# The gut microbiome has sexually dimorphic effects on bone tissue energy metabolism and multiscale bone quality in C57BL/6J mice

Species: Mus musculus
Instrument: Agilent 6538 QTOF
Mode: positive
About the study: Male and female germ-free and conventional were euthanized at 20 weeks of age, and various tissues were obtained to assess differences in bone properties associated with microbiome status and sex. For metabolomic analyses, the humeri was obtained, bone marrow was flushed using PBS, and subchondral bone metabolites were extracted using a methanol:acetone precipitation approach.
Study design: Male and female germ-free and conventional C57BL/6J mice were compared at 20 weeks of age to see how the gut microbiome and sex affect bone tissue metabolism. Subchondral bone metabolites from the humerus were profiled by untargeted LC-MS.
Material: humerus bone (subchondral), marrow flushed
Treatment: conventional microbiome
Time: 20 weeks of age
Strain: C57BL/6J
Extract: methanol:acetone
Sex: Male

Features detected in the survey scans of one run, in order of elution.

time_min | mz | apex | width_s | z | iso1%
20.03 | 150.933 | 1.5e3 | 29 | - | -
20.03 | 143.995 | 1.5e3 | 26 | - | -
20.05 | 244.915 | 3.0e3 | 63 | - | -
20.05 | 1243.957 | 2.2e3 | 289 | - | -
20.05 | 110.956 | 1.8e3 | 14 | - | -
20.05 | 110.974 | 1.7e3 | 18 | - | -
20.07 | 114.985 | 1.2e3 | 15 | - | -
20.09 | 125.087 | 2.0e3 | 12 | - | -
20.09 | 193.928 | 1.5e3 | 12 | - | -
20.14 | 217.103 | 3.4e3 | 16 | - | -
20.14 | 353.263 | 2.8e3 | 257 | - | -
20.16 | 130.982 | 2.3e3 | 83 | - | -
20.16 | 156.957 | 2.0e3 | 80 | - | -
20.16 | 102.951 | 1.8e3 | 7 | - | -
20.16 | 1521.951 | 1.5e3 | 114 | - | -
20.16 | 245.106 | 1.5e3 | 18 | - | -
20.16 | 243.936 | 1.4e3 | 14 | - | -
20.16 | 121.964 | 1.3e3 | 19 | - | -
20.16 | 297.164 | 1.3e3 | 22 | - | -
20.18 | 128.948 | 3.4e3 | 151 | - | -
20.18 | 133.908 | 1.3e3 | 11 | - | -
20.21 | 126.997 | 1.5e3 | 19 | - | -
20.21 | 120.078 | 1.4e3 | 14 | - | -
20.23 | 111.943 | 1.8e3 | 19 | - | -
20.27 | 110.970 | 1.7e3 | 80 | - | -
20.27 | 137.958 | 1.7e3 | 18 | - | -
20.27 | 126.062 | 1.2e3 | 10 | - | -
20.27 | 133.008 | 1.1e3 | 5 | - | -
20.27 | 146.077 | 1.1e3 | 10 | - | -
20.30 | 142.958 | 1.2e3 | 16 | - | -
20.32 | 111.965 | 1.5e3 | 31 | - | -
20.34 | 117.931 | 4.2e3 | 148 | - | -
20.34 | 134.891 | 1.1e3 | 11 | - | -
20.37 | 217.097 | 3.5e3 | 10 | - | -
20.37 | 305.239 | 1.3e3 | 38 | - | -
20.37 | 270.912 | 1.1e3 | 7 | - | -
20.37 | 121.968 | 1.1e3 | 11 | - | -
20.37 | 1543.941 | 9.5e2 | 15 | - | -
20.39 | 195.909 | 4.5e3 | 163 | - | -
20.39 | 114.955 | 3.3e3 | 7 | - | -
20.39 | 137.962 | 2.5e3 | 14 | - | -
20.39 | 111.940 | 1.6e3 | 7 | - | -
20.39 | 193.972 | 1.4e3 | 19 | - | -
20.41 | 102.951 | 2.1e3 | 65 | - | -
20.41 | 105.008 | 8.9e2 | 12 | - | -
20.46 | 120.964 | 6.2e3 | 25 | - | -
20.46 | 137.958 | 1.7e3 | 5 | - | -
20.48 | 172.856 | 1.2e3 | 10 | - | -
20.50 | 285.271 | 2.4e3 | 18 | - | -
20.50 | 116.958 | 1.5e3 | 8 | - | -
20.50 | 126.997 | 1.4e3 | 11 | - | -
20.55 | 231.905 | 1.5e3 | 11 | - | -
20.57 | 178.024 | 1.5e3 | 10 | - | -
20.59 | 150.929 | 1.8e3 | 23 | - | -
20.59 | 294.896 | 1.5e3 | 12 | - | -
20.59 | 175.915 | 1.5e3 | 12 | - | -
20.59 | 128.069 | 1.0e3 | 22 | - | -
20.64 | 120.968 | 4.9e3 | 22 | - | -
20.64 | 130.982 | 2.3e3 | 14 | - | -
20.64 | 142.970 | 2.3e3 | 8 | - | -
20.66 | 115.975 | 3.0e3 | 26 | - | -
20.66 | 295.188 | 1.2e3 | 22 | - | -
20.68 | 215.083 | 1.6e3 | 11 | - | -
20.71 | 114.951 | 3.5e3 | 26 | - | -
20.71 | 158.959 | 2.4e3 | 65 | - | -
20.71 | 149.901 | 2.4e3 | 41 | - | -
20.71 | 161.977 | 1.8e3 | 79 | - | -
20.71 | 126.957 | 1.5e3 | 12 | - | -
20.71 | 143.995 | 1.4e3 | 40 | - | -
20.73 | 146.077 | 1.3e3 | 14 | - | -
20.75 | 142.974 | 2.5e3 | 18 | - | -
20.75 | 193.991 | 2.1e3 | 89 | - | -
20.77 | 381.291 | 1.6e3 | 210 | - | -
20.77 | 277.210 | 1.2e3 | 45 | - | -
20.77 | 1543.932 | 9.7e2 | 10 | - | -
20.80 | 133.908 | 1.4e3 | 33 | - | -
20.80 | 178.903 | 9.1e2 | 11 | - | -
20.82 | 132.099 | 1.5e3 | 30 | - | -
20.82 | 116.958 | 1.0e3 | 18 | - | -
20.84 | 110.956 | 1.7e3 | 22 | - | -
20.84 | 176.986 | 1.6e3 | 60 | - | -
20.84 | 114.985 | 1.4e3 | 11 | - | -
20.87 | 231.905 | 2.0e3 | 10 | - | -
20.87 | 111.965 | 1.3e3 | 12 | - | -
20.89 | 137.962 | 2.4e3 | 57 | - | -
20.89 | 118.907 | 2.2e3 | 10 | - | -
20.89 | 244.910 | 1.9e3 | 12 | - | -
20.91 | 134.940 | 3.0e3 | 106 | - | -
20.91 | 111.940 | 1.6e3 | 11 | - | -
20.91 | 120.078 | 1.4e3 | 20 | - | -
20.91 | 243.936 | 1.2e3 | 14 | - | -
20.93 | 114.955 | 3.3e3 | 29 | - | -
20.93 | 130.998 | 3.0e3 | 42 | - | -
20.93 | 102.053 | 1.9e3 | 94 | - | -
20.93 | 111.943 | 1.8e3 | 14 | - | -
20.93 | 164.925 | 1.5e3 | 8 | - | -
20.93 | 266.954 | 1.1e3 | 14 | - | -
20.96 | 126.957 | 1.5e3 | 14 | - | -
20.96 | 126.997 | 1.2e3 | 20 | - | -
20.96 | 152.901 | 1.1e3 | 33 | - | -
20.98 | 130.922 | 4.5e3 | 161 | - | -
20.98 | 120.968 | 4.4e3 | 7 | - | -
20.98 | 158.976 | 2.7e3 | 7 | - | -
20.98 | 126.062 | 1.4e3 | 33 | - | -
20.98 | 1543.934 | 1.1e3 | 14 | - | -
21.00 | 123.054 | 4.6e3 | 255 | - | -
21.00 | 217.954 | 1.6e3 | 30 | - | -
21.00 | 305.154 | 1.5e3 | 23 | - | -
21.00 | 191.938 | 1.4e3 | 18 | - | -
21.02 | 285.271 | 1.9e3 | 12 | - | -
21.02 | 126.124 | 1.7e3 | 34 | - | -
21.02 | 153.000 | 1.6e3 | 19 | - | -
21.02 | 112.046 | 1.2e3 | 14 | - | -
21.07 | 176.926 | 6.3e3 | 159 | - | -
21.07 | 193.991 | 2.3e3 | 29 | - | -
21.07 | 134.988 | 2.0e3 | 136 | - | -
21.09 | 120.949 | 1.7e3 | 8 | - | -
21.09 | 150.929 | 1.6e3 | 18 | - | -
21.11 | 130.982 | 2.6e3 | 38 | - | -
21.11 | 149.042 | 2.2e3 | 48 | - | -
21.11 | 110.067 | 1.7e3 | 34 | - | -
21.11 | 138.961 | 1.3e3 | 16 | - | -
21.11 | 305.239 | 1.2e3 | 46 | - | -
21.11 | 140.981 | 1.1e3 | 15 | - | -
21.11 | 114.088 | 1.1e3 | 40 | - | -
21.14 | 158.972 | 2.7e3 | 26 | - | -
21.14 | 240.958 | 1.3e3 | 25 | - | -
21.16 | 217.103 | 4.2e3 | 53 | - | -
21.16 | 167.913 | 2.0e3 | 23 | - | -
21.16 | 139.002 | 1.4e3 | 15 | - | -
21.16 | 133.008 | 1.4e3 | 38 | - | -
21.16 | 215.083 | 1.4e3 | 14 | - | -
21.16 | 297.164 | 1.2e3 | 26 | - | -
21.16 | 130.155 | 1.1e3 | 10 | - | -
21.16 | 369.345 | 9.5e2 | 7 | - | -
21.18 | 193.977 | 1.3e3 | 15 | - | -
21.21 | 425.210 | 1.7e3 | 98 | - | -
21.21 | 193.972 | 1.4e3 | 50 | - | -
21.21 | 105.068 | 1.4e3 | 15 | - | -
21.23 | 295.188 | 1.8e3 | 20 | - | -
21.23 | 112.987 | 1.8e3 | 79 | - | -
21.23 | 231.905 | 1.4e3 | 34 | - | -
21.23 | 383.201 | 1.3e3 | 12 | - | -
21.25 | 353.263 | 2.8e3 | 72 | - | -
21.25 | 214.910 | 2.8e3 | 14 | - | -
21.25 | 99.998 | 1.1e3 | 25 | - | -
21.27 | 156.957 | 2.1e3 | 20 | - | -
21.27 | 269.129 | 1.2e3 | 12 | - | -
21.30 | 109.099 | 1.4e3 | 41 | - | -
21.30 | 250.174 | 1.4e3 | 37 | - | -
21.30 | 205.905 | 1.3e3 | 15 | - | -
21.30 | 220.932 | 1.1e3 | 23 | - | -
21.32 | 257.242 | 4.5e3 | 366 | 1 | 19
21.32 | 285.276 | 3.0e3 | 14 | - | -
21.32 | 413.261 | 2.8e3 | 270 | - | -
21.36 | 217.097 | 4.2e3 | 18 | - | -
21.41 | 285.271 | 2.6e3 | 19 | - | -
21.43 | 248.893 | 1.5e3 | 29 | - | -
21.46 | 319.219 | 1.2e3 | 8 | - | -
21.48 | 441.294 | 8.7e2 | 19 | - | -
21.50 | 137.106 | 2.0e3 | 12 | - | -
21.50 | 239.234 | 1.2e3 | 44 | - | -
21.52 | 113.935 | 1.3e3 | 14 | - | -
21.57 | 205.900 | 9.4e2 | 12 | - | -
21.57 | 441.857 | 8.7e2 | 11 | - | -
21.59 | 267.113 | 1.1e3 | 12 | - | -
21.61 | 105.068 | 1.3e3 | 11 | - | -
21.61 | 262.918 | 1.1e3 | 12 | - | -
21.64 | 269.129 | 1.4e3 | 10 | - | -
21.64 | 328.860 | 9.8e2 | 20 | - | -
21.64 | 266.170 | 6.7e2 | 10 | - | -
21.66 | 114.951 | 1.9e3 | 19 | - | -
21.66 | 132.099 | 1.7e3 | 30 | - | -
21.66 | 319.219 | 6.6e2 | 10 | - | -
21.68 | 356.873 | 9.9e2 | 11 | - | -
21.71 | 126.957 | 1.8e3 | 12 | - | -
21.71 | 114.955 | 1.3e3 | 18 | - | -
21.71 | 297.164 | 1.3e3 | 11 | - | -
21.71 | 289.119 | 7.3e2 | 23 | - | -
21.73 | 217.103 | 4.4e3 | 30 | - | -
21.80 | 124.963 | 4.1e3 | 14 | - | -
21.80 | 173.076 | 1.4e3 | 27 | - | -
21.82 | 139.104 | 1.6e3 | 5 | - | -
21.86 | 111.940 | 1.8e3 | 10 | - | -
21.86 | 116.102 | 1.2e3 | 14 | - | -
21.93 | 226.173 | 1.1e3 | 20 | - | -
21.95 | 334.879 | 1.7e3 | 15 | - | -
21.98 | 164.925 | 5.6e3 | 34 | - | -
21.98 | 305.148 | 1.9e3 | 31 | - | -
22.00 | 437.183 | 5.0e3 | 14 | - | -
22.00 | 184.887 | 2.4e3 | 8 | - | -
22.00 | 215.083 | 1.5e3 | 26 | - | -
22.00 | 930.709 | 1.5e3 | 10 | - | -
22.00 | 413.891 | 1.5e3 | 16 | - | -
22.00 | 122.141 | 1.0e3 | 22 | - | -
22.02 | 420.853 | 3.6e3 | 19 | - | -
22.02 | 532.844 | 2.5e3 | 15 | - | -
22.02 | 760.755 | 2.4e3 | 7 | - | -
22.02 | 422.846 | 2.1e3 | 14 | - | -
22.02 | 733.737 | 1.7e3 | 12 | - | -
